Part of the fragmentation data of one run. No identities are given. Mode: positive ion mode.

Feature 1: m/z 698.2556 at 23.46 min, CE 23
87.9716(55.2);
239.0947(100.0);
274.7068(53.2);
295.1041(92.3);
427.3947(58.6);
619.3015(50.9)

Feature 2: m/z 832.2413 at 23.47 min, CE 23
107.9671(10.2);
221.0839(12.0);
222.1937(9.2);
239.0947(14.4);
281.0512(14.6);
299.0630(26.9);
355.0700(100.0);
359.0276(14.9);
415.0361(19.0);
429.0905(15.9);
503.1079(11.0);
610.0168(8.9);
744.3800(9.3);
773.9990(9.4)

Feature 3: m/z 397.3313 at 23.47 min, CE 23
53.4308(42.9);
59.8585(45.3);
60.4710(39.2);
70.1277(41.4);
83.1877(49.0);
91.6191(41.3);
102.7256(38.2);
160.5782(50.4);
186.6649(39.5);
188.9328(42.2);
250.7034(40.2);
257.6558(40.7);
308.8552(43.1);
397.3303(100.0)

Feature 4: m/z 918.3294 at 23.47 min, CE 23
245.0577(79.8);
286.8129(82.2);
325.1132(100.0);
331.7980(76.9);
670.7469(78.7);
671.3979(82.9);
813.5931(89.2);
849.7297(81.4)

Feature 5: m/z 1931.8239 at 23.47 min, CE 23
161.0782(75.6);
230.3064(73.4);
335.6143(84.6);
447.0795(83.5);
1003.6892(75.8);
1098.0372(95.4);
1171.8545(92.8);
1283.3741(94.1);
1727.0950(100.0)

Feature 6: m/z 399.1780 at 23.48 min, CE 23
69.9123(2.2);
69.9146(2.1);
86.9933(2.3);
118.8346(2.2);
390.1465(2.5);
399.1777(100.0)

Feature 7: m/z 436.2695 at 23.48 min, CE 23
71.9918(81.2);
167.9876(100.0);
207.8528(76.9);
281.3014(83.4)

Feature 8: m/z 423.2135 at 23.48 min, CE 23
77.9920(8.4);
166.0957(8.7);
223.8567(8.7);
423.2141(100.0)

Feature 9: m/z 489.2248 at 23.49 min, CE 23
72.0517(6.7);
94.0668(6.9);
153.0560(7.5);
260.1034(8.3);
289.0869(7.7);
328.2908(7.4);
346.9394(8.5);
446.7173(8.9);
489.2247(100.0)

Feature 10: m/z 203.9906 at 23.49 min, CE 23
68.0688(24.8);
88.9780(26.6);
203.9906(100.0)

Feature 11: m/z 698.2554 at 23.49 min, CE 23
93.9342(75.7);
163.9358(100.0);
234.1648(81.4);
272.2085(82.7)

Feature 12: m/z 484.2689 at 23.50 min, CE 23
51.9813(87.3);
96.0807(75.9);
101.9902(73.4);
173.9625(72.5);
187.0863(72.1);
192.8512(78.3);
248.1811(88.0);
287.9340(100.0);
446.6577(80.0)

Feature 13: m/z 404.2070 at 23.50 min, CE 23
74.0446(87.4);
76.0515(73.4);
111.8595(88.0);
115.1526(100.0);
212.1259(88.2)

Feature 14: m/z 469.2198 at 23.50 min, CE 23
129.9677(35.3);
225.2756(36.4);
420.0756(34.2);
469.2199(100.0)

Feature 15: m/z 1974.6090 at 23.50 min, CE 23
154.6740(60.1);
156.2813(51.6);
159.5543(50.9);
175.3066(59.8);
202.0888(100.0);
782.5884(68.8);
1461.1351(65.7);
1569.7228(62.9);
1881.9894(57.6)

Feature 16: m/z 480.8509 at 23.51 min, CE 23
79.0340(44.5);
79.9022(47.4);
88.0246(49.1);
90.9765(65.5);
109.0886(47.1);
202.0658(100.0);
239.7957(58.6);
254.2292(46.4);
277.1826(45.8);
282.9053(61.0);
321.8049(55.5);
337.9858(49.0);
350.8924(63.5)

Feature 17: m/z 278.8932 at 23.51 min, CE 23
52.9961(98.0);
104.9081(100.0);
218.1320(100.0)

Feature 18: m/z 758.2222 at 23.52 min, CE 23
149.0450(7.2);
167.0557(10.1);
221.0845(14.8);
225.0435(16.0);
239.0953(13.6);
281.0509(35.0);
299.0618(100.0);
299.0818(8.4);
341.0185(12.3);
355.0703(46.8);
359.0290(38.1);
415.0368(40.7);
429.0889(65.4);
503.1080(55.7)

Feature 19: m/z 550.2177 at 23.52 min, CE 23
68.8797(91.5);
193.1223(95.4);
324.8520(100.0);
333.2941(95.7)

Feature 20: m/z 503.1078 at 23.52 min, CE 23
73.0467(22.3);
73.0510(25.1);
74.0953(22.3);
75.0214(19.7);
77.0545(22.2);
82.0984(23.0);
108.8829(21.7);
117.0847(19.8);
149.0444(32.1);
281.0523(31.3);
299.0614(100.0);
310.3396(22.2);
344.9774(26.2);
415.0358(99.0)

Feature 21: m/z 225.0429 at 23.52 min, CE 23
224.9779(43.6);
225.0432(85.9);
225.0596(37.8);
225.1492(31.4);
225.1965(100.0)

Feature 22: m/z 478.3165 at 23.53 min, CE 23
73.8958(73.3);
104.0469(85.9);
148.9444(89.0);
149.1366(100.0);
222.8971(86.3);
236.9427(87.0);
262.0919(81.9);
324.8716(83.6);
419.0381(94.0);
433.3183(83.9);
439.7142(95.0)

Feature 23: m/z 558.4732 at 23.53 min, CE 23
66.0349(98.1);
97.0232(86.7);
270.3385(86.3);
397.3344(100.0);
428.8334(96.3)

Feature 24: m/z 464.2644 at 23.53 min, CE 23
65.8915(77.5);
72.9160(82.9);
374.9589(100.0);
390.3313(92.2)

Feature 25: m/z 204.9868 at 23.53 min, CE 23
79.9407(9.3);
80.0672(10.7);
85.9268(10.8);
88.9779(15.4);
150.1019(11.0);
169.1389(12.4);
182.8584(11.6);
204.9870(100.0)

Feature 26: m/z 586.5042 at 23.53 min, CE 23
71.0817(87.9);
89.0597(100.0);
94.1299(83.5);
96.9018(93.0);
97.9363(79.2);
117.0531(87.4);
134.1156(94.4);
188.0893(88.6);
203.8535(91.3);
304.7539(94.9);
350.3951(80.3);
352.4091(89.6);
357.7113(89.2)

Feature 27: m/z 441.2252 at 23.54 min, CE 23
52.9889(4.1);
77.9604(4.7);
83.1075(4.6);
104.8776(4.5);
176.1179(4.9);
382.8681(4.3);
421.8172(4.5);
441.2244(100.0)

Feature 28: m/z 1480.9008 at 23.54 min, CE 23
192.8445(82.5);
370.6821(91.0);
406.7806(83.3);
726.2349(95.0);
1028.7754(100.0);
1337.1924(91.7);
1384.6624(85.7)

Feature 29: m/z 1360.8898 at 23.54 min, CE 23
153.9325(52.1);
202.0889(100.0);
280.0534(56.4);
365.7431(54.2);
393.0092(51.4);
448.3870(59.0)

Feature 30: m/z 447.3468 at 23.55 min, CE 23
52.4492(46.6);
65.3100(52.5);
94.9214(55.2);
96.9914(64.9);
101.6367(56.7);
202.0656(100.0)

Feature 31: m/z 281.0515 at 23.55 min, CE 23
53.8921(33.0);
57.0619(36.1);
61.0225(37.3);
77.8793(38.2);
112.9944(32.1);
198.8992(32.4);
281.0513(100.0)

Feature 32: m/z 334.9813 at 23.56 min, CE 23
56.9245(44.6);
80.0639(38.3);
101.8803(34.1);
111.9782(36.1);
154.0753(42.7);
164.0154(40.4);
205.0238(100.0);
231.8819(35.6)

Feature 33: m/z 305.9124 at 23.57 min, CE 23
78.9214(56.4);
82.0391(51.2);
97.1180(53.5);
143.9384(54.8);
152.9304(53.5);
202.0655(100.0);
274.1548(49.6);
276.0814(58.5)

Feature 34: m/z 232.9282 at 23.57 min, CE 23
202.0656(100.0);
228.8395(51.6);
232.9283(90.0)

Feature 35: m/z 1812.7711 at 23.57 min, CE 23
208.6195(77.6);
333.9147(87.9);
396.6376(91.8);
444.7821(88.9);
457.2999(86.3);
501.9588(94.5);
531.1639(91.9);
1197.8810(100.0)

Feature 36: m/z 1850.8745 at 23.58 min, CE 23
256.2310(80.8);
362.3661(81.3);
518.7635(96.3);
778.7823(100.0);
904.0861(83.9);
1041.6504(94.2);
1315.0172(92.8)

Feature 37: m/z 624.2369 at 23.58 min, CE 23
123.9824(84.2);
150.0383(69.6);
158.9373(76.3);
221.0837(100.0);
256.2221(82.9);
361.8780(99.7)

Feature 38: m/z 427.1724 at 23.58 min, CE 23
58.9494(16.5);
128.8271(16.8);
152.8929(17.9);
156.8119(15.0);
171.1785(15.3);
245.8258(14.9);
353.7207(17.5);
427.1739(100.0)

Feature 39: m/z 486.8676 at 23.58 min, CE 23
66.0150(73.3);
78.9922(80.9);
79.0756(97.6);
186.2302(88.6);
200.0623(86.4);
203.9841(83.5);
223.7994(90.0);
268.0654(100.0);
382.3132(88.4);
387.9403(88.1);
440.2635(92.2)

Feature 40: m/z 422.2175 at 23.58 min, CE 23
203.1287(95.1);
294.1387(98.8);
314.0451(89.4);
319.7219(100.0);
343.6597(95.0)

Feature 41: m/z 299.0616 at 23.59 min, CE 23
120.0581(67.4);
278.0729(75.5);
283.0768(61.4);
299.0621(100.0)

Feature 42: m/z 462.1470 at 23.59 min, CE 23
125.1696(100.0);
233.8861(99.3);
243.2729(95.8);
278.0743(98.0);
309.6879(98.1)

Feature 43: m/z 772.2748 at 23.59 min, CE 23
165.0919(48.7);
202.0658(100.0);
212.2062(52.2);
292.7348(51.1);
369.1223(51.1);
379.4403(46.7);
471.0068(52.9);
631.1418(52.5)

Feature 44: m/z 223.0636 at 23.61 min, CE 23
75.0313(16.8);
165.0494(16.2);
176.0249(16.3);
179.9387(15.8);
223.0639(100.0)

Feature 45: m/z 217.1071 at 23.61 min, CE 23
57.9974(16.9);
65.0490(16.8);
69.8848(17.4);
85.9289(17.0);
91.8675(17.9);
155.0700(24.7);
217.1065(100.0)

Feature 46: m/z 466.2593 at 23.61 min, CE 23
61.0061(94.9);
96.9288(86.4);
118.0369(87.6);
150.9870(72.3);
280.7632(81.7);
422.7984(88.9);
422.8326(100.0)

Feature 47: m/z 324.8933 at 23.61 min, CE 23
63.9737(97.6);
67.7828(90.7);
70.3078(91.5);
72.2984(95.0);
169.4740(91.5);
177.3932(100.0)

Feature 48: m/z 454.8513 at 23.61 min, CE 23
79.8822(100.0);
86.0628(91.7);
168.0172(97.9);
386.8694(91.4);
436.4990(96.4)

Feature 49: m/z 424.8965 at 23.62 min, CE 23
115.9800(89.8);
134.9396(100.0);
262.7198(91.1)

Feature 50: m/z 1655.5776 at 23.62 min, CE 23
157.4149(79.9);
181.0998(83.2);
193.4398(81.2);
260.2594(81.7);
391.5392(92.2);
598.1601(83.3);
625.8861(90.5);
658.2389(96.0);
702.0244(88.3);
840.4897(100.0);
984.7003(88.5);
1046.9175(88.0);
1179.6913(86.0);
1621.2297(85.4)

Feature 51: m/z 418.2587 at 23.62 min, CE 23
58.5149(48.4);
67.5496(50.3);
75.0936(51.2);
89.5828(53.6);
98.1432(52.0);
101.3807(47.8);
138.3915(50.7);
202.0890(100.0);
299.5545(48.4);
328.8068(50.1)

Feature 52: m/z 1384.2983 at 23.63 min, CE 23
231.7656(61.7);
291.7418(81.8);
869.3799(75.5);
1210.4224(72.6);
1331.5389(100.0)

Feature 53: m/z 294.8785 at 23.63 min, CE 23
50.9972(54.3);
124.9537(51.3);
142.1818(44.0);
164.9205(100.0);
232.2901(49.2);
287.9463(60.1)

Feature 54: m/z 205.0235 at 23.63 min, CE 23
58.0685(14.3);
63.0407(12.2);
88.9781(22.7);
122.0967(14.0);
203.1839(13.1);
205.0234(100.0)

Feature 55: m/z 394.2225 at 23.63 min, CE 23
84.5796(100.0);
85.8776(89.5);
111.8346(90.0);
134.4434(92.3);
350.1318(85.2)

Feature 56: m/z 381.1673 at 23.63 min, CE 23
86.0482(7.6);
184.9153(7.7);
203.0851(35.8);
381.1669(100.0)

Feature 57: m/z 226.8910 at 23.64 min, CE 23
58.9493(69.2);
67.9939(75.5);
90.9767(100.0);
133.1091(65.0);
137.0167(68.8);
155.9055(67.0);
226.8905(95.2)

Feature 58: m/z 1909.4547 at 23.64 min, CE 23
156.4410(82.9);
164.0854(79.2);
185.3244(76.4);
328.8636(100.0);
353.8943(85.0);
391.2835(75.0);
569.9058(87.6);
1411.6959(97.4)

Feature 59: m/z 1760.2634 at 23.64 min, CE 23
158.4155(89.4);
180.7912(79.5);
188.4077(86.3);
197.3315(84.1);
224.0705(88.0);
232.9824(80.2);
362.5770(78.2);
373.4416(84.7);
377.3761(82.7);
378.3659(100.0);
1187.7631(89.9)

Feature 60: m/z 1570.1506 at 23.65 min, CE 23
157.2877(87.4);
195.9585(88.3);
232.9933(81.4);
244.9559(81.5);
289.7730(77.4);
673.4194(100.0);
728.0979(86.7);
754.4957(78.8);
1242.7112(89.5)

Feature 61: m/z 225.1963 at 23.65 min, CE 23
53.9107(18.4);
139.9253(20.9);
170.8689(20.7);
225.1964(100.0)

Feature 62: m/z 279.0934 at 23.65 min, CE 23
55.9161(27.6);
57.9477(27.5);
80.9477(30.4);
146.0683(24.8);
257.1498(27.4);
279.0931(100.0)

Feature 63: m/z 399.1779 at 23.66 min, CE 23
86.9413(2.5);
103.9121(2.9);
143.0289(2.7);
235.0998(2.5);
259.2364(2.6);
297.8078(2.7);
399.1778(100.0)

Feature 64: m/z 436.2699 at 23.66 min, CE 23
52.9277(87.7);
59.0749(94.5);
144.0019(100.0);
162.1593(84.8);
204.1679(79.3)

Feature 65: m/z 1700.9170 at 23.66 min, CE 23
151.5228(89.8);
177.4144(85.6);
187.6082(88.8);
209.3996(94.0);
239.1789(90.8);
255.4893(83.2);
285.7229(83.6);
299.0039(99.7);
383.0646(84.6);
509.5356(100.0);
618.1259(96.2);
721.2009(98.7);
1378.8943(94.9)

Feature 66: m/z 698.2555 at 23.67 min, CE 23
95.8932(27.3);
174.9399(31.5);
221.0853(56.7);
239.0953(61.7);
295.1033(100.0);
369.1222(40.6);
376.7092(29.9);
388.7221(29.4);
409.5028(36.2);
481.0561(31.5);
547.3500(32.5);
573.9027(31.0);
581.6823(26.3)

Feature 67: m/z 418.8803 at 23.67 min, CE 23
93.0912(81.8);
175.1983(95.5);
199.1937(89.4);
255.1163(98.0);
341.8956(99.5);
376.2832(100.0)

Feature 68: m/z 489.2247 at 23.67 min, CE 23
52.9612(6.2);
90.8754(6.0);
103.1331(6.1);
346.7626(6.3);
489.2250(100.0)

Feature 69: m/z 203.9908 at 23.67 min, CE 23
76.0672(20.2);
139.8825(20.0);
175.9956(18.3);
203.9906(100.0)

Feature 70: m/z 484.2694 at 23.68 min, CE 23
123.1652(34.2);
123.9263(35.7);
263.1887(38.2);
405.6931(39.2);
484.2758(100.0)

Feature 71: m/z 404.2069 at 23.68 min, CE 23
57.5822(86.9);
57.5989(90.7);
58.4880(83.0);
62.1090(91.7);
70.5244(100.0);
75.7343(83.2);
104.9036(91.2);
122.8392(95.5);
127.8198(81.0);
345.1856(85.0)

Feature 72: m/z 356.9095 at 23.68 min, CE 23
152.1749(94.0);
166.0233(100.0);
250.8606(85.8);
285.0113(96.1)

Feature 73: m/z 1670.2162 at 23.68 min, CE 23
171.5001(83.2);
185.2486(80.4);
226.4510(77.6);
239.2707(85.4);
585.3774(100.0);
690.5789(90.1);
791.1515(79.7)

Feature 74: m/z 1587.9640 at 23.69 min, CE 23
186.2396(62.4);
192.7244(62.1);
204.1867(64.7);
204.6152(66.7);
213.7688(76.3);
228.9379(100.0);
236.2317(70.6);
310.6974(64.6);
1337.3564(84.3)

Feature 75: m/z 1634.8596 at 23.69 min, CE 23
202.0889(100.0);
306.7574(55.4);
351.4507(63.3);
383.0739(50.0);
755.7543(52.0);
920.7158(63.1);
963.7422(54.4);
1061.5936(63.6);
1175.3608(58.7);
1209.0131(53.1);
1545.6707(64.3)

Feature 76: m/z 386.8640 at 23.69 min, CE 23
101.1369(100.0);
124.8423(94.0);
128.8956(94.8);
165.9316(89.6);
344.0542(93.8)

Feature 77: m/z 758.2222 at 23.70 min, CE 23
149.0453(6.8);
167.0555(11.5);
207.1428(5.0);
221.0849(9.8);
225.0428(13.0);
239.0955(17.0);
281.0508(31.7);
295.1044(8.6);
299.0616(100.0);
355.0696(46.4);
359.0279(34.7);
415.0368(38.4);
429.0886(61.8);
503.1073(56.2)

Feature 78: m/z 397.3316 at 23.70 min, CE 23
65.9898(24.8);
201.8669(23.5);
204.8548(27.0);
338.1316(25.5);
351.2211(29.9);
397.3315(100.0)

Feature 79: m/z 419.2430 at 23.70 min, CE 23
63.0001(61.5);
102.8984(61.8);
105.1064(69.4);
267.9954(65.8);
282.9050(100.0);
350.8929(89.6);
398.8100(73.7)

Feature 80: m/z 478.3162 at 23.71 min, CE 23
52.6389(84.8);
64.1182(100.0);
73.3063(84.6);
93.5019(84.3);
107.2534(89.2);
108.8107(82.3);
110.3685(79.5);
116.6235(89.4);
125.2278(86.6);
321.2639(83.3)

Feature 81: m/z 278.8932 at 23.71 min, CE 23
50.2145(100.0);
50.9084(87.0);
57.4727(92.5);
58.2876(84.5);
62.1976(81.6);
65.5983(76.3);
75.3744(88.8);
77.8422(89.7);
83.8161(84.5);
96.8789(83.6);
99.2068(93.8);
102.4823(88.6);
159.4159(93.3)

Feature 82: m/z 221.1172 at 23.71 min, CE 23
90.9766(38.0);
101.9908(7.9);
117.1548(7.6);
123.0900(8.6);
221.1172(100.0)

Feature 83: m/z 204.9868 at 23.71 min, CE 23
68.0031(12.7);
74.9956(11.4);
88.9783(16.3);
101.9284(12.6);
103.1175(10.5);
119.9747(11.7);
124.9840(12.8);
160.9583(11.2);
176.9920(12.8);
204.9864(100.0)

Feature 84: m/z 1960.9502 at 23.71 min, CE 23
170.4036(63.5);
179.0043(69.3);
202.0889(100.0);
213.2659(74.8);
223.0109(77.7);
227.6194(63.9);
339.4529(72.4);
1134.6683(89.2)

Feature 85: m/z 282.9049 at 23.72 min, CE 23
51.8614(58.9);
59.1957(56.1);
64.5761(51.6);
78.8543(59.4);
103.1163(63.5);
136.5623(65.1);
202.0658(100.0)

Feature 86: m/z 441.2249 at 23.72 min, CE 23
65.5187(5.0);
72.4687(4.9);
80.8244(5.0);
81.2187(4.6);
96.3208(5.1);
103.7350(5.4);
105.7990(4.6);
110.7188(4.7);
112.4800(4.4);
128.5403(5.1);
147.2747(4.6);
355.6408(4.7);
426.7755(4.6);
441.2249(100.0)

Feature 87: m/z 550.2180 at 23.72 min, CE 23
69.4112(84.9);
71.8723(92.9);
80.3843(85.5);
131.4713(100.0);
195.6536(77.0);
215.0038(96.8);
225.5493(89.0);
238.7885(93.2)

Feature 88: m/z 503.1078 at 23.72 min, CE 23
55.9222(33.2);
149.0446(54.8);
167.0552(56.5);
222.9066(38.7);
281.0517(61.8);
299.0613(100.0);
299.7105(37.4);
311.7037(40.3);
415.0370(99.4);
455.8997(38.9)

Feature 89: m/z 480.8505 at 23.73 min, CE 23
52.0762(63.8);
75.0435(71.3);
95.1195(72.0);
201.9145(96.6);
282.9064(100.0)

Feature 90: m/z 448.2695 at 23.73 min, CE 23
88.9787(47.4);
181.1357(50.4);
192.9412(54.4);
195.9396(47.3);
202.0890(100.0);
260.8719(50.1);
310.3138(48.2);
313.6677(51.6)

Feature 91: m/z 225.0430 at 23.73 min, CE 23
65.0219(24.6);
163.1955(24.9);
176.0604(25.3);
225.0431(100.0)

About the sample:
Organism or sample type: Homo sapiens
Acquired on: Thermo Orbitrap Exploris 240
Run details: material: cultured fibroblast cells; strain: HFF-hTERT fibroblasts; treatment: HCMV infection (TB40/E-GFP); time: 48 hours post infection; chromatography: Reversed phase; Phenomenex Kinetex C18 (100 x 2.1mm,2.6um)
Study: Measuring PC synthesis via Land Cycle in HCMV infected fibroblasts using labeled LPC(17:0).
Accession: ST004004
